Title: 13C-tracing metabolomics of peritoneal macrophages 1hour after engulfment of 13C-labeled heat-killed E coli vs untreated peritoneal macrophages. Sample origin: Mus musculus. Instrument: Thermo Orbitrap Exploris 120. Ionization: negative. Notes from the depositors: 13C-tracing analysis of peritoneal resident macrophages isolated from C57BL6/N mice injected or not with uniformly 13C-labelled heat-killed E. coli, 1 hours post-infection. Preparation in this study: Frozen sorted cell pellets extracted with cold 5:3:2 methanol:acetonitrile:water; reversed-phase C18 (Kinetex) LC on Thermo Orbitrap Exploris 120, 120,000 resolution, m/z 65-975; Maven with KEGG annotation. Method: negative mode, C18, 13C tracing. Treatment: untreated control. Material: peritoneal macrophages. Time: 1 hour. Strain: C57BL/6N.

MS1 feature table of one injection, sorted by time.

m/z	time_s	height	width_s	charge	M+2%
96.970	1	1.9e5	1	-	-
115.051	2	1.1e5	11	-	-
126.965	2	7.8e5	1	-	-
173.046	2	1.5e5	2	-	-
96.970	3	1.8e5	1	-	-
121.030	4	9.1e4	3	1	-
134.895	4	2.7e5	4	-	-
194.906	5	3.5e5	5	-	-
96.970	5	1.9e5	4	-	-
126.965	6	7.6e5	2	-	-
177.968	6	2.6e5	3	-	-
147.959	7	1.2e5	2	-	-
134.895	8	2.7e5	3	-	-
101.024	8	1.9e5	4	-	-
98.025	8	1.6e5	6	-	-
97.041	8	1.1e5	5	-	-
126.965	9	7.5e5	3	-	-
121.030	9	9.0e4	5	1	-
173.046	10	1.4e5	11	-	-
194.906	10	3.9e5	6	-	-
134.895	10	2.7e5	2	-	-
96.970	11	1.8e5	6	-	-
121.030	11	9.3e4	4	-	-
126.965	13	7.2e5	4	-	-
194.906	13	4.0e5	7	-	-
114.934	13	1.2e5	9	-	-
134.895	14	2.9e5	3	-	-
96.960	15	9.8e4	4	-	-
101.024	15	1.9e5	7	-	-
121.030	15	9.3e4	3	1	-
98.025	16	1.6e5	3	-	-
134.895	16	2.7e5	2	-	-
134.047	16	7.1e4	9	-	-
96.970	16	1.8e5	5	-	-
112.052	16	8.2e4	16	-	-
134.895	17	2.7e5	3	-	-
173.046	18	1.3e5	8	-	-
134.047	18	7.0e4	2	-	-
126.965	18	7.5e5	6	-	-
89.024	18	2.3e5	12	-	-
194.906	20	4.1e5	7	-	-
112.986	20	1.5e5	3	-	-
177.968	20	2.7e5	3	-	-
98.025	20	1.6e5	4	-	-
115.051	21	1.0e5	21	-	-
96.960	21	1.0e5	4	-	-
126.965	22	7.0e5	3	-	-
134.895	22	2.4e5	2	-	-
173.046	22	1.3e5	4	-	-
134.895	22	3.1e5	4	-	-
134.047	23	7.0e4	4	-	-
96.970	23	1.8e5	3	-	-
89.024	24	2.2e5	1	1	-
98.025	24	1.8e5	8	1	-
121.030	24	9.0e4	9	-	-
194.906	25	3.8e5	1	-	-
126.965	25	7.2e5	3	-	-
177.968	26	2.7e5	4	-	-
134.047	27	7.6e4	5	-	-
127.001	27	3.4e5	6	-	-
68.014	27	1.6e5	8	-	-
80.917	27	8.4e5	1	-	-
134.895	27	2.7e5	3	-	-
96.960	28	9.5e4	2	-	-
177.968	29	2.6e5	3	-	-
98.025	29	1.5e5	1	-	-
157.123	30	2.2e5	20	-	-
194.906	30	6.0e5	5	-	-
114.934	30	1.3e5	12	-	-
118.927	30	8.0e4	11	-	-
216.854	30	4.9e5	1	-	-
89.024	30	2.3e5	8	-	-
98.025	30	1.9e5	1	-	-
217.854	30	1.1e5	1	-	-
143.916	30	1.0e5	1	-	-
365.988	30	9.2e4	1	-	-
126.965	31	8.2e5	5	-	-
120.032	31	2.3e5	26	-	-
174.992	31	2.1e5	27	-	-
368.985	31	5.4e5	2	1	34
695.014	31	1.7e5	2	-	-
345.003	31	1.5e5	3	-	-
462.944	31	8.1e4	2	-	-
464.939	31	7.8e4	2	1	-
351.012	31	6.7e5	2	1	-
677.041	31	4.1e5	2	-	-
444.971	31	3.1e5	2	-	-
696.012	31	2.6e5	2	-	-
697.009	31	2.5e5	2	1	12
335.048	31	2.2e5	2	1	-
158.939	31	1.8e5	2	-	-
152.986	31	1.6e5	2	-	-
659.068	31	1.3e5	2	-	-
445.968	31	1.3e5	2	-	-
446.966	31	1.3e5	2	-	-
565.048	31	1.1e5	3	-	-
173.500	31	9.5e4	3	-	-
699.024	31	9.4e4	1	-	-
173.497	31	8.7e4	2	-	-
302.006	31	7.8e4	3	-	-
165.010	31	7.2e4	2	-	-
503.036	31	7.1e4	1	-	-
258.016	31	7.1e4	3	-	-
391.009	31	5.3e5	3	1	-
173.996	31	3.4e5	3	-	-
678.039	31	3.0e5	2	1	17
426.998	31	3.0e5	2	1	12
333.023	31	2.2e5	2	-	-
606.075	31	2.2e5	2	1	-
166.008	31	2.1e5	2	-	-
284.033	31	1.2e5	2	-	-
182.997	31	1.1e5	1	-	-
86.025	31	1.0e5	24	-	-
313.053	31	9.9e4	2	-	-
235.979	31	8.8e4	24	-	-
700.023	31	7.2e4	2	1	-
164.510	31	7.0e4	1	-	-
354.061	32	3.0e5	3	-	-
369.983	32	3.0e5	4	1	-
302.534	32	1.3e5	2	2	-
273.966	32	8.0e4	2	-	-
315.042	32	6.5e5	2	1	-
101.024	32	2.3e5	18	-	-
98.025	32	1.7e5	2	-	-
117.056	32	9.9e4	26	-	-
352.997	32	7.8e5	4	-	-
354.994	33	4.1e5	4	1	76
558.065	33	3.0e5	2	1	-
427.007	33	7.7e5	1	1	-
353.995	33	4.0e5	3	-	-
461.082	33	2.7e5	1	-	-
338.067	33	2.5e5	4	-	-
446.975	33	2.4e5	2	-	-
192.959	33	2.2e5	2	-	-
268.916	33	2.0e5	1	-	-
210.931	33	1.5e5	1	-	-
98.966	33	1.3e5	1	-	-
467.960	33	1.1e5	2	-	-
448.989	33	8.7e4	1	-	-
215.067	33	8.3e5	3	-	-
289.996	33	7.9e5	4	1	-
259.022	33	7.9e5	2	1	-
444.980	33	6.9e5	2	-	-
233.078	33	5.6e5	3	1	-
445.978	33	4.0e5	2	-	-
173.831	33	3.2e5	1	-	-
147.030	33	3.0e5	2	-	-
203.092	33	2.8e5	3	-	-
215.092	33	2.3e5	3	-	-
187.061	33	2.1e5	2	-	-
182.997	33	2.0e5	2	-	-
231.087	33	2.0e5	3	-	-
488.986	33	1.9e5	1	-	-
231.062	33	1.4e5	2	-	-
289.068	33	1.4e5	1	-	-
524.984	33	1.3e5	1	-	-
201.077	33	1.3e5	3	-	-
377.086	33	1.3e5	3	-	-
449.974	33	1.2e5	2	-	-
292.081	33	1.2e5	2	-	-
189.077	33	1.1e5	2	-	-
441.983	33	1.1e5	2	-	-
114.020	33	9.4e4	3	-	-
111.009	33	9.3e4	2	-	-
326.989	33	7.4e4	2	-	-
245.067	33	7.3e4	3	-	-
201.088	33	7.3e4	1	-	-
184.986	33	5.9e5	2	-	-
229.012	33	3.1e5	2	-	-
208.867	33	3.0e5	2	-	-
145.051	33	2.7e5	2	-	-
542.957	33	1.8e5	2	-	-
640.140	33	1.8e5	2	-	-
193.035	33	1.7e5	2	-	-
224.843	33	1.7e5	1	-	-
267.072	33	1.6e5	2	-	-
543.955	33	1.5e5	2	1	-
190.861	33	1.5e5	2	-	-
148.864	33	1.0e5	2	-	-
266.958	33	9.6e4	2	-	-
282.963	33	9.2e4	2	-	-
257.103	33	8.8e4	3	-	-
227.093	33	7.3e4	2	-	-
117.019	34	8.1e5	1	-	-
172.832	34	7.7e5	2	-	-
154.928	34	7.6e5	3	-	-
92.928	34	7.5e5	2	-	-
206.870	34	5.4e5	2	-	-
168.991	34	5.3e5	2	-	-
94.925	34	4.9e5	2	-	-
188.866	34	4.7e5	3	-	-
161.046	34	3.9e5	2	-	-
166.837	34	3.4e5	2	-	-
346.993	34	3.2e5	2	-	-
178.884	34	3.2e5	2	-	-
266.968	34	3.2e5	2	-	-
159.066	34	2.9e5	2	-	-
129.019	34	2.8e5	3	-	-
156.925	34	2.8e5	3	-	-
324.094	34	2.8e5	2	-	-
268.870	34	2.7e5	2	-	-
185.013	34	2.6e5	1	-	-
187.098	34	2.2e5	3	-	-
189.863	34	2.1e5	2	-	-
158.939	34	2.1e5	2	-	-
322.045	34	2.1e5	2	-	-
286.843	34	1.9e5	2	-	-
105.019	34	1.9e5	1	-	-
98.956	34	1.9e5	2	-	-
356.999	34	1.7e5	2	-	-
99.926	34	1.6e5	2	-	-
445.053	34	1.6e5	2	-	-
273.098	34	1.6e5	3	-	-
217.072	34	1.5e5	2	-	-
205.072	34	1.5e5	3	-	-
230.007	34	1.5e5	1	-	-
226.840	34	1.4e5	2	-	-
191.056	34	1.4e5	3	-	-
245.043	34	1.4e5	2	-	-
103.004	34	1.2e5	2	-	-
102.020	34	1.2e5	1	-	-
428.848	34	1.1e5	2	-	-
224.866	34	1.0e5	2	-	-
186.887	34	1.0e5	2	-	-
167.997	34	8.9e4	3	-	-
102.056	34	8.3e4	2	-	-
426.022	34	8.2e4	4	-	-
161.842	34	8.1e4	1	-	-
149.046	34	7.3e4	2	-	-
338.989	34	7.3e4	2	-	-
165.040	34	6.1e5	1	-	-
166.835	34	6.0e5	2	-	-
158.925	34	5.5e5	2	-	-
203.067	34	5.2e5	2	-	-
288.998	34	5.0e5	4	1	50
178.894	34	4.6e5	1	-	-
323.029	34	4.4e5	2	-	-
308.099	34	4.4e5	2	-	-
72.993	34	3.6e5	2	-	-
390.900	34	3.5e5	2	-	-
254.913	34	3.5e5	1	-	-
219.087	34	3.5e5	3	1	-
225.841	34	3.5e5	2	-	-
144.870	34	3.4e5	2	-	-
146.867	34	3.2e5	2	-	-
164.838	34	3.1e5	2	-	-
198.893	34	2.6e5	3	-	-
185.057	34	2.5e5	2	-	-
245.103	34	2.5e5	3	-	-
154.975	34	2.3e5	2	-	-
287.841	34	2.3e5	2	-	-
244.023	34	2.2e5	1	-	-
178.940	34	2.1e5	2	-	-
160.842	34	2.0e5	1	-	-
190.863	34	1.8e5	3	-	-
179.056	34	1.7e5	1	-	-
115.004	34	1.7e5	2	-	-
138.890	34	1.6e5	3	-	-
203.056	34	1.6e5	2	-	-
334.880	34	1.5e5	1	-	-
95.952	34	1.3e5	1	-	-
175.946	34	1.3e5	1	-	-
247.082	34	1.2e5	2	-	-
236.903	34	1.2e5	1	-	-
526.824	34	1.2e5	2	-	-
243.087	34	1.2e5	2	-	-
131.035	34	1.2e5	2	-	-
124.991	34	1.2e5	2	-	-
217.108	34	1.1e5	3	-	-
138.980	34	1.1e5	2	-	-
288.839	34	1.0e5	2	-	-
216.780	34	1.0e5	1	-	-
421.006	34	1.0e5	2	-	-
229.072	34	1.0e5	3	-	-
250.860	34	9.8e4	2	-	-
233.103	34	9.7e4	2	-	-
255.088	34	9.3e4	2	-	-
140.976	34	8.5e4	1	-	-
510.859	34	8.2e4	2	-	-
116.035	34	8.1e4	3	-	-
200.986	34	7.8e4	2	-	-
364.944	34	7.8e4	1	-	-
231.051	34	7.6e4	2	-	-
294.928	34	7.3e4	2	-	-
169.832	34	7.0e4	3	-	-
342.000	34	7.4e5	2	-	-
300.040	34	7.4e5	2	1	-
167.834	34	5.6e5	2	-	-
167.837	34	5.0e5	2	-	-
169.834	34	4.5e5	2	-	-
288.778	34	3.7e5	2	-	-
351.977	34	3.4e5	1	-	-
243.968	34	3.2e5	1	-	-
112.955	34	3.0e5	2	-	-
287.052	34	2.8e5	1	-	-
152.002	34	2.6e5	1	-	-
226.012	34	2.5e5	2	-	-
122.976	34	2.5e5	2	-	-
227.838	34	2.5e5	2	-	-
286.969	34	2.2e5	1	-	-
173.057	34	2.2e5	1	-	-
321.966	34	2.1e5	3	-	-
477.949	34	1.8e5	2	-	-
290.775	34	1.7e5	1	-	-
362.051	34	1.5e5	1	-	-
140.986	34	1.4e5	1	-	-
171.832	34	1.4e5	2	-	-
173.082	34	1.3e5	2	-	-
181.947	34	1.2e5	2	-	-
215.869	34	1.1e5	2	-	-
191.859	34	1.1e5	1	-	-
111.020	34	1.1e5	2	-	-
353.974	34	1.0e5	2	-	-
381.968	34	1.0e5	1	-	-
192.858	34	1.0e5	2	-	-
142.981	34	9.7e4	1	-	-
271.023	34	8.0e4	2	-	-
159.030	34	7.8e4	3	-	-
295.990	34	7.7e4	2	-	-
216.928	34	5.5e5	3	-	-
175.072	34	4.9e5	2	-	-
87.009	34	4.4e5	2	-	-
189.040	34	4.0e5	2	-	-
379.972	34	3.3e5	2	-	-
404.053	34	2.5e5	2	-	-
189.864	34	2.3e5	2	-	-
179.892	34	2.0e5	2	-	-
352.082	34	1.8e5	1	-	-
293.992	34	1.5e5	2	-	-
247.094	34	1.5e5	1	-	-
441.972	34	1.2e5	2	-	-
151.874	34	1.0e5	4	-	-
180.900	34	1.0e5	2	-	-
226.996	34	1.0e5	3	-	-
183.016	34	1.0e5	1	-	-
144.030	34	9.7e4	2	-	-
479.945	34	9.0e4	2	-	-
302.055	34	8.5e4	1	-	-
80.002	34	7.0e4	5	-	-
132.900	35	6.8e5	4	-	-
314.905	35	3.8e5	3	-	-
110.976	35	3.8e5	1	-	-
140.012	35	3.4e5	2	-	-
157.062	35	2.9e5	2	-	-
539.949	35	2.7e5	2	-	-
157.863	35	2.6e5	2	-	-
154.869	35	2.1e5	2	-	-
168.043	35	1.8e5	2	-	-
304.061	35	1.7e5	2	-	-
237.989	35	1.2e5	2	-	-
218.035	35	8.9e4	2	-	-
336.888	35	8.9e4	3	-	-
161.914	35	8.9e4	1	-	-
267.967	35	8.1e4	2	-	-
259.082	35	7.2e4	4	-	-
166.018	35	7.6e5	1	-	-
150.890	35	2.3e5	5	-	-
198.918	35	2.1e5	3	-	-
141.017	35	4.1e5	1	-	-
165.019	35	3.1e5	2	-	-
412.882	35	2.4e5	3	-	-
167.021	35	2.2e5	1	-	-
156.866	35	1.2e5	3	-	-
561.930	35	1.1e5	2	-	-
152.887	35	9.1e4	2	-	-
447.818	35	7.8e4	2	-	-
434.864	35	7.3e4	3	-	-
98.967	35	2.9e5	4	-	-
383.966	35	1.8e5	4	-	-
197.808	35	1.5e5	2	-	-
199.805	35	7.6e4	3	-	-
444.033	36	6.4e5	1	-	-
211.929	36	1.0e5	3	-	-
201.026	36	9.5e4	3	-	-
542.010	36	9.0e4	1	-	-
296.820	36	7.7e4	3	-	-
217.003	36	5.5e5	4	-	-
239.017	36	1.0e5	2	-	-
171.139	36	1.0e5	4	-	-
417.938	36	9.7e4	1	-	-
235.974	36	7.0e5	4	1	-
243.966	36	4.3e5	2	-	-
104.035	36	2.3e5	2	-	-
181.966	36	2.2e5	2	-	-
471.071	36	1.8e5	1	-	-
131.046	36	1.5e5	2	-	-
365.992	36	1.5e5	1	-	-
341.943	36	1.2e5	1	-	-
214.049	36	1.0e5	1	-	-
213.908	36	8.3e4	3	-	-
319.961	36	7.4e4	1	-	-
197.032	37	4.3e5	1	-	-
83.025	37	3.9e5	2	-	-
271.004	37	3.9e5	1	-	-
74.025	37	2.6e5	2	-	-
585.098	37	1.6e5	1	-	-
472.014	37	1.5e5	1	-	-
223.933	37	1.2e5	2	-	-
125.007	37	9.6e4	1	-	-
79.957	37	7.7e4	2	-	-
